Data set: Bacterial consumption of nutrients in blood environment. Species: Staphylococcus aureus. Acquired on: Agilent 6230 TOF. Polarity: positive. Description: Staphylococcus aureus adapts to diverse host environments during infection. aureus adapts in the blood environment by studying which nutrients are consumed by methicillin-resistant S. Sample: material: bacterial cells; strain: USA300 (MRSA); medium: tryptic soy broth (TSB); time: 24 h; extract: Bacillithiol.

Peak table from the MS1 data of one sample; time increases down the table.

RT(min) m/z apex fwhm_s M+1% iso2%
1.70 649.345 4.4e4 6 34 -
1.70 554.213 2.4e4 5 - -
1.70 163.130 2.2e4 8 - -
1.70 162.147 2.0e4 21 - -
1.70 342.341 1.6e4 34 - -
1.70 170.155 1.3e4 81 - -
1.70 165.146 1.3e4 19 - -
1.70 644.390 1.1e4 4 - -
1.70 377.331 1.0e4 8 - -
1.70 310.200 1.0e4 12 - -
1.70 400.317 1.0e4 12 - -
1.70 151.129 9.0e3 16 - -
1.70 83.060 8.9e3 11 - -
1.70 248.124 8.2e3 4 - -
1.70 719.357 7.9e3 5 - -
1.70 259.191 7.4e3 7 - -
1.70 71.050 7.3e3 8 - -
1.72 75.097 3.4e4 21 - -
1.72 310.145 2.6e4 6 - -
1.72 306.166 2.5e4 13 - -
1.72 165.115 1.9e4 16 - -
1.72 246.095 1.6e4 9 - -
1.72 135.110 1.5e4 8 - -
1.72 520.415 1.4e4 19 - -
1.72 464.352 1.3e4 9 - -
1.72 199.089 1.2e4 5 - -
1.72 197.125 1.0e4 4 - -
1.72 182.132 9.6e3 10 - -
1.72 189.102 9.3e3 11 - -
1.72 533.398 7.9e3 54 - -
1.72 305.247 6.9e3 10 - -
1.72 518.258 6.4e3 8 - -
1.73 155.120 4.5e4 5 - -
1.73 115.090 3.7e4 7 - -
1.73 387.195 2.9e4 7 - -
1.73 601.232 2.2e4 11 - -
1.73 187.095 1.0e4 6 - -
1.73 223.157 9.1e3 4 - -
1.73 217.195 7.2e3 5 - -
1.73 355.233 7.2e3 56 - -
